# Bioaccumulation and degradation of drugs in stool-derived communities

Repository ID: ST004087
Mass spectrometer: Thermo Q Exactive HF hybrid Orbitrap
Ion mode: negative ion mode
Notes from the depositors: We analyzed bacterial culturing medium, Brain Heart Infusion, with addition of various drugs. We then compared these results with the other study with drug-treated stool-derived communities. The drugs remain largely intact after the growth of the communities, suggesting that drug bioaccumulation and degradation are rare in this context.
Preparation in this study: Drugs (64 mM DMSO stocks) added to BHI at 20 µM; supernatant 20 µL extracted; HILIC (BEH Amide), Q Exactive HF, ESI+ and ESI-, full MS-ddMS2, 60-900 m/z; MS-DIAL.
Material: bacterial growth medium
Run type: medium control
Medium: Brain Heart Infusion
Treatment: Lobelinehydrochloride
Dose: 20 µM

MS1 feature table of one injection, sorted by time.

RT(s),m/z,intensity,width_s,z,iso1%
166,270.121,5.4e5,2,-,-
166,251.079,4.5e5,3,-,-
166,430.194,3.3e5,3,-,-
166,216.110,2.2e5,2,-,-
166,224.077,2.1e5,3,-,-
166,289.937,2.0e5,6,-,-
166,473.153,1.9e5,2,-,-
166,583.201,1.7e5,2,-,-
166,325.017,1.7e5,3,-,-
167,224.023,5.5e5,3,-,-
167,166.034,5.0e5,2,-,-
167,229.083,1.1e6,2,-,-
167,320.173,5.6e5,2,-,-
167,338.184,5.0e5,2,-,-
167,572.115,4.4e5,2,-,-
167,500.237,3.4e5,5,1,27
167,691.235,3.0e5,2,-,-
167,385.257,2.6e5,3,-,-
167,421.246,2.2e5,2,-,-
167,444.174,2.2e5,2,-,-
167,452.179,1.9e5,2,-,-
167,278.088,1.8e5,2,-,-
167,339.087,1.6e5,2,-,-
167,294.110,1.5e5,2,-,-
168,201.088,1.4e6,2,-,-
168,517.214,1.3e6,2,1,23
168,504.148,1.0e6,2,1,21
168,387.189,9.7e5,2,-,-
168,431.179,7.1e5,3,1,18
168,318.131,7.1e5,2,-,-
168,428.215,5.7e5,2,-,-
168,188.104,5.1e5,2,-,-
168,513.232,4.6e5,2,-,-
168,287.136,4.4e5,5,-,-
168,263.071,4.3e5,3,-,-
168,353.183,3.8e5,2,-,-
168,369.043,3.1e5,2,-,-
168,447.210,3.1e5,3,-,-
168,327.167,2.8e5,2,-,-
168,216.051,2.6e5,6,-,-
168,406.183,2.2e5,5,-,-
168,571.274,1.8e5,2,-,-
168,75.525,1.6e5,2,-,-
168,373.173,1.3e6,4,-,-
168,253.131,1.2e6,2,-,-
168,304.151,9.0e5,2,-,-
168,290.136,8.0e5,3,-,-
168,429.199,5.9e5,3,-,-
168,295.094,4.4e5,3,-,-
168,180.077,3.1e5,2,-,-
168,105.031,3.1e5,2,-,-
168,435.237,2.9e5,1,-,-
168,445.194,2.8e5,2,-,-
168,331.178,2.8e5,3,-,-
168,432.210,2.7e5,5,-,-
168,172.022,2.6e5,2,-,-
168,278.125,2.3e5,2,-,-
168,101.071,1.6e5,2,-,-
168,231.061,1.5e5,5,-,-
169,392.114,1.1e6,2,-,-
169,546.735,1.0e6,2,-,-
169,72.008,6.9e5,2,-,-
169,586.285,4.6e5,3,-,-
169,180.981,3.9e5,3,-,-
169,549.089,3.5e5,2,-,-
169,182.996,3.0e5,3,-,-
169,185.006,2.0e5,5,-,-
169,474.221,1.8e5,11,-,-
169,486.294,1.4e5,2,-,-
169,87.008,1.4e6,3,-,-
169,403.149,1.3e6,2,-,-
169,129.019,9.1e5,6,-,-
169,195.992,6.9e5,2,-,-
169,238.987,5.9e5,3,-,-
169,389.168,5.7e5,4,-,-
169,190.279,5.4e5,3,-,-
169,604.248,5.3e5,3,-,-
169,325.053,3.8e5,2,-,-
169,335.146,2.6e5,2,-,-
169,364.119,2.1e5,3,-,-
169,147.042,1.4e6,2,-,-
169,173.009,1.3e6,8,-,-
169,629.309,7.4e5,2,1,37
169,85.028,7.1e5,4,-,-
169,145.550,7.1e5,2,-,-
169,146.542,7.1e5,1,-,-
169,246.109,6.7e5,3,-,-
169,293.099,5.4e5,2,-,-
169,191.764,5.3e5,3,-,-
169,183.970,5.2e5,2,-,-
169,132.042,5.1e5,2,-,-
169,383.114,5.1e5,3,-,-
169,95.024,4.5e5,2,-,-
169,279.018,4.5e5,2,-,-
169,193.035,4.4e5,5,-,-
169,399.054,4.3e5,2,-,-
169,502.216,4.3e5,3,-,-
169,365.157,4.3e5,2,-,-
169,393.994,3.7e5,2,-,-
169,433.241,3.2e5,2,-,-
169,345.050,3.1e5,3,-,-
169,94.994,2.9e5,3,-,-
169,405.071,2.8e5,2,-,-
169,419.131,2.8e5,3,-,-
169,71.013,2.6e5,2,-,-
169,306.083,2.5e5,3,-,-
169,357.226,2.0e5,6,-,-
169,368.194,1.8e5,5,-,-
169,137.024,1.7e5,8,-,-
169,99.008,1.5e5,10,-,-
170,280.104,1.3e6,3,-,-
170,245.971,1.2e6,2,-,-
170,138.984,1.1e6,2,-,-
170,374.168,6.1e5,2,-,-
170,258.110,6.0e5,2,-,-
170,315.081,5.0e5,2,-,-
170,297.086,4.9e5,2,-,-
170,329.220,4.8e5,5,-,-
170,443.080,4.7e5,2,-,-
170,253.013,4.6e5,2,-,-
170,244.022,3.2e5,4,-,-
170,88.987,1.9e5,4,-,-
170,516.231,1.9e5,3,-,-
170,344.147,1.8e5,4,-,-
170,89.023,1.1e6,13,-,-
170,417.163,1.0e6,2,-,-
170,393.152,7.3e5,3,-,-
170,345.142,7.1e5,2,-,-
170,220.082,3.6e5,3,-,-
170,289.067,3.3e5,3,-,-
170,267.072,2.5e5,3,-,-
170,286.974,2.0e5,2,-,-
170,262.057,1.9e5,2,-,-
171,174.088,1.2e6,2,-,-
171,343.210,8.0e5,2,-,-
171,456.210,7.0e5,3,-,-
171,308.099,7.0e5,2,-,-
171,444.210,3.9e5,3,-,-
171,98.024,1.8e5,13,-,-
171,416.179,1.8e5,2,-,-
171,318.131,1.2e6,3,1,15
171,202.083,7.6e5,2,-,-
171,276.120,6.5e5,3,-,-
171,324.168,4.2e5,3,-,-
171,343.235,3.3e5,2,-,-
171,215.033,3.3e5,2,-,-
171,206.750,2.5e5,5,-,-
171,401.215,1.9e5,8,-,-
171,523.325,1.2e6,3,1,34
171,315.204,1.1e6,2,1,18
171,171.006,8.1e5,2,-,-
171,293.049,5.1e5,2,-,-
171,559.199,4.7e5,2,-,-
171,235.076,4.6e5,2,-,-
171,385.173,4.3e5,2,-,-
171,423.152,2.4e5,2,-,-
171,289.124,2.2e5,5,-,-
171,561.216,2.1e5,2,-,-
171,537.168,2.0e5,2,-,-
171,313.152,2.0e5,2,-,-
171,415.184,1.7e5,2,-,-
171,367.136,1.7e5,2,-,-
172,547.227,1.3e6,2,2,46
172,210.991,1.2e6,2,-,-
172,473.163,5.2e5,2,-,-
172,701.274,4.9e5,1,-,-
172,415.231,4.6e5,4,-,-
172,173.926,3.4e5,3,-,-
172,475.131,1.9e5,2,-,-
172,404.105,1.3e6,2,-,-
172,341.109,1.3e6,2,1,12
172,377.086,9.5e5,2,1,19
172,545.184,8.9e5,2,1,28
172,729.232,6.7e5,2,-,-
172,96.778,4.7e5,2,-,-
172,250.093,4.5e5,5,-,-
172,459.045,4.4e5,2,-,-
172,96.780,3.5e5,2,-,-
172,533.136,3.2e5,2,-,-
172,600.299,3.0e5,2,-,-
172,601.212,2.9e5,2,-,-
172,431.104,2.7e5,2,-,-
172,311.038,2.3e5,2,-,-
172,358.173,2.1e5,2,-,-
172,499.180,1.9e5,2,-,-
172,532.188,1.9e5,2,-,-
172,218.030,1.5e5,2,-,-
173,403.184,1.4e6,6,1,11
173,589.211,1.1e6,2,-,-
173,354.178,7.6e5,2,-,-
173,722.301,6.4e5,2,-,-
173,598.285,4.5e5,2,-,-
173,373.192,4.2e5,2,-,-
173,167.997,3.7e5,2,-,-
173,414.200,3.5e5,2,-,-
173,419.179,3.4e5,2,-,-
173,401.168,3.3e5,2,-,-
173,166.965,2.8e5,2,-,-
173,122.072,2.4e5,2,-,-
173,373.221,2.0e5,3,-,-
